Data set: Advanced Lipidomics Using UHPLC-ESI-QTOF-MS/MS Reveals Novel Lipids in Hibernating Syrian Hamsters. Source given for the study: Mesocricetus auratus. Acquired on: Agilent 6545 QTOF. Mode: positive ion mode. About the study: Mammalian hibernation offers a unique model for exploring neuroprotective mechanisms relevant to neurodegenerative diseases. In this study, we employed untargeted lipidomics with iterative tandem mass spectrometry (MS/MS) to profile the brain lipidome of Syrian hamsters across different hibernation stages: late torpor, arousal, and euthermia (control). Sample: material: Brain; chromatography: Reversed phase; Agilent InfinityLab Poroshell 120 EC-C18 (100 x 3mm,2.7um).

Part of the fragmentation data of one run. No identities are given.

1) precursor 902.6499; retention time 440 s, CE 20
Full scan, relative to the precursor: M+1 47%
758.5676 = 999, 184.0731 = 674, 902.6409 = 333, 59.0610 = 153, 870.6574 = 107, 603.5362 = 96, 728.5076 = 92, 752.1523 = 87, 759.5876 = 81, 673.7518 = 79, 853.0637 = 73, 152.1092 = 63, 814.6405 = 41, 900.7820 = 41, 767.5564 = 35, 581.2770 = 34

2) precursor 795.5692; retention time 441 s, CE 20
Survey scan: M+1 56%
59.0606 = 999, 719.2957 = 89, 441.2329 = 87, 184.0747 = 80, 681.4162 = 80, 795.5770 = 74, 64.9765 = 56, 694.0599 = 50, 732.1487 = 39, 247.2401 = 39, 348.2599 = 31

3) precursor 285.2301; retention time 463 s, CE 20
59.0606 = 999, 76.9966 = 371, 107.0856 = 152, 64.9785 = 38

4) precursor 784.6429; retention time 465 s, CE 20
184.0724 = 999, 59.0609 = 794, 207.9988 = 364, 185.0740 = 166, 186.0764 = 132, 709.5867 = 59, 546.5208 = 55, 124.9976 = 53, 133.0868 = 52, 542.8476 = 51, 617.5154 = 48, 708.5803 = 46, 250.1692 = 46, 781.9973 = 44, 599.5043 = 42, 784.6417 = 41, 562.8266 = 32, 564.5295 = 32, 497.3396 = 31

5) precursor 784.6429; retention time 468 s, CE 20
184.0735 = 999, 59.0607 = 535, 207.9970 = 447, 185.0762 = 291, 708.5704 = 127, 209.1129 = 81, 639.9372 = 81, 186.0775 = 69, 110.0193 = 68, 617.5108 = 60, 209.0004 = 54, 774.1245 = 53, 637.0388 = 44, 546.5301 = 41, 577.5203 = 37, 767.4557 = 32, 71.0753 = 32, 524.3629 = 31, 529.5177 = 31

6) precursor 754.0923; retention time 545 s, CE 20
694.5154 = 999, 695.5182 = 502, 570.5217 = 416, 86.0969 = 148, 571.5239 = 120, 146.9822 = 85

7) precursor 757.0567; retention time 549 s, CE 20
697.4810 = 999, 146.9826 = 560, 698.4830 = 425, 573.4873 = 337, 86.0969 = 255, 551.5034 = 161, 574.4893 = 136, 71.0865 = 36, 57.0708 = 33, 552.5093 = 33

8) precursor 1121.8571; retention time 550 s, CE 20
753.5889 = 999, 756.5611 = 452, 754.5928 = 355, 757.5539 = 168, 695.5178 = 164, 1118.9785 = 125, 1101.5010 = 99, 758.5624 = 92, 1068.9794 = 74, 70.1027 = 56, 838.5488 = 51, 755.5947 = 43, 798.8212 = 40, 694.5192 = 33

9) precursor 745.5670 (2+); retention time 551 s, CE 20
184.0736 = 999, 756.5523 = 946, 734.5650 = 592, 757.5510 = 318, 697.4785 = 279, 735.5721 = 147, 185.0778 = 129, 452.9192 = 114, 698.4724 = 81, 552.5062 = 64, 86.0959 = 63, 478.3200 = 62, 146.9787 = 58, 297.2473 = 50, 735.8261 = 50, 573.4781 = 50, 756.2974 = 31

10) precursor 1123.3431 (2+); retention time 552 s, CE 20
756.5521 = 999, 1490.1104 = 491, 1491.1184 = 483, 757.5527 = 467, 753.5843 = 272, 1488.1573 = 142, 647.7516 = 89, 697.4807 = 85, 1126.5482 = 82, 86.0959 = 80, 863.7384 = 73, 754.5930 = 71, 755.5831 = 71, 1492.1086 = 65, 146.9797 = 62, 42.5280 = 61, 551.5061 = 47, 715.4517 = 47, 1490.5883 = 42, 1489.1533 = 39, 758.5541 = 38, 1224.7990 = 38

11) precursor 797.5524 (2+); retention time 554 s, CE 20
757.5517 = 999, 756.5494 = 929, 437.2040 = 623, 519.3229 = 449, 438.2066 = 385, 104.1059 = 357, 518.3184 = 347, 739.5833 = 259, 388.1948 = 226, 460.2565 = 211, 512.8684 = 189, 697.4738 = 182, 437.8938 = 176, 284.2672 = 170, 540.2955 = 167, 738.5823 = 164, 146.9830 = 157, 82.9925 = 155, 184.0736 = 127, 60.1701 = 122, 719.4553 = 99, 59.5888 = 85, 1273.1765 = 75, 839.5553 = 63

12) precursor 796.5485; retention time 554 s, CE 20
518.3223 = 999, 738.5795 = 753, 186.0758 = 360, 737.5734 = 252, 437.2068 = 195, 185.0764 = 147, 126.0919 = 109, 672.4626 = 100, 796.5477 = 85, 519.3276 = 83, 738.4495 = 71, 540.3036 = 66, 184.0713 = 64, 726.4828 = 62, 701.1021 = 56, 725.4375 = 43, 777.5806 = 41, 595.3492 = 37

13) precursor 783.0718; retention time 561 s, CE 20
723.4943 = 999, 146.9819 = 692, 599.5009 = 390, 724.4959 = 367, 86.0963 = 248, 600.5059 = 124, 577.5188 = 123, 81.0690 = 46

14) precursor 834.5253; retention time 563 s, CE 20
184.0736 = 999, 834.5275 = 43

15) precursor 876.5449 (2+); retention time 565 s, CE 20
782.5640 = 999, 866.5427 = 999, 783.5696 = 350, 86.0961 = 251, 599.4958 = 185, 971.5333 = 146, 867.5428 = 135, 214.2539 = 132, 760.5851 = 131, 577.5175 = 111, 824.5530 = 94, 724.4929 = 69, 300.0107 = 61, 784.1859 = 59, 729.8038 = 56, 825.0538 = 53, 825.5431 = 47, 723.4975 = 47, 789.7150 = 35, 968.4888 = 33

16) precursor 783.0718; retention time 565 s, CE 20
723.4932 = 999, 146.9819 = 482, 599.5013 = 384, 724.4974 = 341, 86.0969 = 221, 600.5038 = 138, 577.5192 = 121

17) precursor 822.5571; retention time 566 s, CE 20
764.5983 = 999, 518.3217 = 330, 184.0721 = 190, 104.1070 = 164, 185.0772 = 128, 763.5925 = 127, 463.2209 = 99, 437.1986 = 96, 544.3378 = 82, 540.3048 = 74, 186.0764 = 70, 822.5681 = 48, 715.4323 = 45, 782.5757 = 44, 519.3281 = 44, 313.2781 = 40, 541.3007 = 39, 764.6597 = 36, 791.8949 = 35, 764.7708 = 33

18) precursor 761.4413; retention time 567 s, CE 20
184.0747 = 999, 185.0776 = 110

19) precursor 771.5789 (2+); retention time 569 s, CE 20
782.5696 = 999, 184.0732 = 708, 760.5878 = 615, 761.5884 = 533, 723.4957 = 236, 783.5685 = 206, 86.0970 = 113, 97.0635 = 70, 634.3775 = 70, 104.1039 = 58, 784.5782 = 48, 783.7535 = 45, 124.9980 = 45, 498.9689 = 40, 190.3212 = 36, 760.4540 = 34

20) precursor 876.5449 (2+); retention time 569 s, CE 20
866.5449 = 999, 782.5712 = 621, 867.5472 = 241, 783.5679 = 195, 824.5510 = 139, 760.5859 = 98, 723.5005 = 97, 184.0675 = 83, 599.4981 = 72, 971.5333 = 50, 67.5451 = 50, 784.5853 = 36, 582.2777 = 36, 866.6360 = 30

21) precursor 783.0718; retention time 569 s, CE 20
723.4951 = 999, 146.9823 = 620, 724.4988 = 473, 599.5029 = 419, 86.0967 = 258, 577.5214 = 130, 600.5052 = 120

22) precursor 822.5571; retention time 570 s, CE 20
764.5979 = 999, 518.3222 = 616, 544.3331 = 162, 160.1342 = 145, 540.3036 = 138, 763.5924 = 120, 104.1042 = 115, 186.0777 = 115, 185.0760 = 107, 782.5610 = 98, 161.1351 = 78, 142.1225 = 76, 184.0728 = 72, 437.2029 = 70, 438.2008 = 59, 402.2014 = 59, 57.0697 = 57, 541.3079 = 56, 118.0961 = 50, 498.3382 = 46, 804.6720 = 46, 663.4516 = 42, 187.0829 = 38, 459.2485 = 36, 128.1223 = 34, 518.7971 = 31, 404.2396 = 31, 262.0822 = 31

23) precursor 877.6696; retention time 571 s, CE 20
760.5878 = 999, 782.5734 = 623, 867.5482 = 496, 783.5703 = 384, 877.6666 = 221, 761.5957 = 198, 868.5679 = 186, 784.5703 = 175, 184.0722 = 172, 866.5414 = 145, 824.5636 = 116, 146.9835 = 104, 826.5674 = 101, 599.5060 = 89, 867.8445 = 88, 785.8057 = 67, 869.5562 = 48, 825.5477 = 41, 724.5032 = 39, 785.2990 = 36, 118.0891 = 36, 786.5754 = 34, 757.5607 = 34, 591.6758 = 32, 760.7799 = 31

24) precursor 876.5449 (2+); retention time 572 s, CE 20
782.5672 = 999, 866.5466 = 876, 783.5739 = 355, 824.5496 = 218, 867.5477 = 208, 723.4987 = 162, 599.4985 = 137, 177.0842 = 117, 784.5767 = 88, 45.3936 = 83, 89.0597 = 82, 760.6062 = 77, 741.4313 = 63, 724.5009 = 61, 970.5355 = 57, 668.9565 = 48, 825.0447 = 47, 59.0592 = 42, 127.0934 = 37, 733.3324 = 35, 891.4458 = 33, 357.2383 = 31, 782.9629 = 31, 825.3265 = 31

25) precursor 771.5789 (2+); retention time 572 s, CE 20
760.5854 = 999, 184.0739 = 941, 782.5665 = 807, 783.5736 = 377, 761.5920 = 182, 125.0014 = 169, 723.4936 = 152, 599.5048 = 107, 784.5682 = 106, 762.5896 = 98, 760.6346 = 94, 146.9835 = 89, 59.0592 = 76, 86.0962 = 75, 551.0677 = 70, 761.9597 = 67, 757.5522 = 58, 628.5500 = 45, 782.4865 = 44, 478.3532 = 41, 783.5174 = 35, 773.9431 = 33

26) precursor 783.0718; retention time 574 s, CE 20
723.4953 = 999, 146.9821 = 563, 599.5021 = 393, 724.4980 = 343, 86.0970 = 288, 600.5063 = 112, 577.5185 = 80

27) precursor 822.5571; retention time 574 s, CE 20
764.5969 = 999, 518.3250 = 687, 544.3397 = 352, 142.1231 = 310, 184.0724 = 310, 763.5968 = 304, 463.2192 = 220, 782.5735 = 217, 185.0752 = 178, 437.2048 = 157, 790.5585 = 129, 545.3460 = 117, 186.0771 = 115, 438.2011 = 111, 160.1315 = 105, 813.4854 = 101, 822.5527 = 95, 540.3082 = 84, 568.3373 = 81, 86.0608 = 73, 764.4469 = 70, 546.3539 = 69, 459.2371 = 65, 741.4484 = 64, 765.1771 = 63, 765.6104 = 59, 763.5150 = 58, 684.5399 = 56

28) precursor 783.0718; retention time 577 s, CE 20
723.4926 = 999, 146.9813 = 596, 599.4994 = 480, 724.4960 = 468, 86.0964 = 208, 600.5047 = 165, 577.5170 = 120, 578.5251 = 54, 69.0716 = 43

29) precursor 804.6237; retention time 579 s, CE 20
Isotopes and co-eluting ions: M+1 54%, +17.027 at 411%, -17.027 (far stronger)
746.5693 = 999, 577.5164 = 689, 59.0602 = 373, 600.5012 = 170, 578.5229 = 136, 746.4938 = 131, 73.0644 = 96, 170.0566 = 94, 782.5717 = 89, 624.6110 = 83, 723.4918 = 83, 619.7597 = 77, 804.6241 = 68, 139.1177 = 65, 747.5660 = 59, 783.5834 = 42

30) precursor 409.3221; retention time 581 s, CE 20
59.0614 = 999, 177.1109 = 73, 151.0991 = 73, 244.9119 = 63, 277.0913 = 58, 89.0593 = 50

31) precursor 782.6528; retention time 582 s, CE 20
723.4936 = 999, 146.9811 = 610, 599.5011 = 364, 782.6503 = 234, 86.0972 = 213, 724.4972 = 190, 577.5202 = 90, 602.5870 = 58, 315.2701 = 41, 338.3353 = 38, 59.0609 = 38, 81.0688 = 37, 441.2353 = 37, 603.5831 = 35

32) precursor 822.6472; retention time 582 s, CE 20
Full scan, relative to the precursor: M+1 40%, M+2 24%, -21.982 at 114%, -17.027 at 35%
822.6437 = 999, 764.5915 = 260, 185.0749 = 245, 142.1226 = 241, 160.1308 = 236, 518.3222 = 167, 765.6072 = 167, 99.1172 = 127, 663.4520 = 119, 763.5984 = 104, 186.0811 = 86, 336.1587 = 75, 128.1063 = 55, 127.1207 = 44, 614.8623 = 39, 544.3459 = 30, 365.2245 = 26, 647.0256 = 24, 758.8807 = 23

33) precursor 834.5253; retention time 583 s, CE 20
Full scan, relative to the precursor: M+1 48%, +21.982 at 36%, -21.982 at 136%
834.5217 = 999, 184.0722 = 460, 431.2271 = 168, 747.4902 = 156, 75.0921 = 150, 748.4968 = 126, 598.9167 = 112, 150.0117 = 96, 465.2365 = 65, 220.9557 = 50, 658.9342 = 45

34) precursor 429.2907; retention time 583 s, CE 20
59.0611 = 999, 371.1647 = 70, 59.9895 = 54, 313.2921 = 50, 97.1019 = 43, 310.2846 = 37, 268.2644 = 32

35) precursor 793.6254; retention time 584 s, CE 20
652.5386 = 999, 653.5409 = 89, 651.5338 = 58, 735.5765 = 38

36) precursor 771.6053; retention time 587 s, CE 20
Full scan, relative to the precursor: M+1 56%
59.0614 = 999, 533.5006 = 107, 771.6022 = 70, 603.5378 = 55

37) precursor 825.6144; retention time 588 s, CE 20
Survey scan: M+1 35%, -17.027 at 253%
59.0607 = 999, 808.6646 = 343, 628.5982 = 241, 646.6143 = 221, 264.2706 = 148, 130.1208 = 80, 552.3068 = 58, 825.6135 = 47, 766.4874 = 42, 184.1710 = 31

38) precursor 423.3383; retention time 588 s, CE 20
59.0597 = 999, 175.1115 = 191, 240.1246 = 76, 214.1828 = 74, 325.3611 = 68, 133.0839 = 61, 195.1221 = 49, 105.0377 = 44, 151.1161 = 32

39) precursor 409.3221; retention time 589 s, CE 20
59.0610 = 999, 57.0724 = 97, 177.1068 = 67, 225.0154 = 60, 107.0713 = 55, 191.1800 = 53, 159.1208 = 33

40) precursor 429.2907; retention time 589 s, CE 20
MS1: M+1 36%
59.0605 = 999, 268.2632 = 337, 253.0352 = 107, 168.1034 = 48

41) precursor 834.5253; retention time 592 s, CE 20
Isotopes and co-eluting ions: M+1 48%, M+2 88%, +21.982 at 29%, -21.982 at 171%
834.5220 = 999, 747.4885 = 314, 792.1339 = 234, 427.2229 = 119, 465.2372 = 107, 59.0617 = 73, 763.4843 = 68, 808.0087 = 41, 775.5157 = 40, 460.9950 = 23

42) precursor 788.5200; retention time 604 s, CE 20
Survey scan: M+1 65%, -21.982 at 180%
788.5131 = 999, 184.0721 = 311, 603.5402 = 169, 604.5461 = 102, 185.0737 = 94, 327.2261 = 72, 186.0812 = 62, 577.3834 = 41, 612.8901 = 21

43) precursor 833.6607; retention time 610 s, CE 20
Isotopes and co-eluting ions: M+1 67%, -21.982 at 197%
59.0602 = 999, 833.6638 = 919, 775.5951 = 123, 747.4894 = 78, 333.1889 = 77, 763.5027 = 63, 370.1510 = 61, 752.5897 = 54

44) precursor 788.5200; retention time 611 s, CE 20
788.5182 = 999, 184.0733 = 751, 59.0605 = 385, 186.0767 = 119, 591.5729 = 101, 185.0726 = 65, 568.5594 = 64, 151.0353 = 57, 367.3249 = 24

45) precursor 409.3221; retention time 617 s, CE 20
59.0607 = 999, 109.0478 = 122, 200.1640 = 119, 391.2341 = 102, 181.0980 = 65, 214.1216 = 58, 268.9439 = 50, 279.2028 = 48, 196.1236 = 37, 190.9444 = 34

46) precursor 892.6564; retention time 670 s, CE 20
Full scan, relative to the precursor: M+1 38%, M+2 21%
650.6413 = 999, 816.5912 = 461, 632.6313 = 309, 812.6963 = 274, 106.0221 = 190, 633.6300 = 185, 86.0959 = 152, 817.5942 = 150, 873.5231 = 119, 651.6472 = 116, 779.9752 = 106, 810.5804 = 91, 112.8953 = 90, 564.2407 = 76, 651.8193 = 73, 601.0206 = 62, 338.3484 = 51, 704.1261 = 47, 685.8342 = 40

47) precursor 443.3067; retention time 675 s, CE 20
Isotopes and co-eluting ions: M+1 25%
59.0609 = 999, 175.1326 = 97, 80.9503 = 52, 227.0638 = 42, 267.0531 = 32

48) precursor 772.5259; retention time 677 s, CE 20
754.6180 = 999, 184.0738 = 740, 592.5651 = 653, 574.5546 = 606, 772.5221 = 335, 264.2694 = 331, 562.5519 = 113, 576.5729 = 77, 755.6194 = 56, 252.2678 = 46, 59.0605 = 41, 593.5666 = 39, 79.0568 = 33, 111.0915 = 32

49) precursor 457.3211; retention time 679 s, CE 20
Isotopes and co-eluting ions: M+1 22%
59.0606 = 999, 296.2952 = 96, 301.2161 = 58, 297.2953 = 40, 396.3774 = 33

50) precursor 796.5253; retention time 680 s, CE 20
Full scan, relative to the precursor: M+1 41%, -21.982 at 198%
796.5221 = 999, 185.9867 = 69, 184.0714 = 44, 693.3283 = 40, 655.5430 = 27, 626.9497 = 22, 708.1431 = 14, 548.0751 = 7, 677.3322 = 6

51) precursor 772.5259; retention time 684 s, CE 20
184.0726 = 999, 772.5237 = 293, 592.5632 = 124, 59.0592 = 94, 367.2451 = 84, 631.5589 = 75, 211.2021 = 54, 264.2686 = 53, 754.6157 = 31
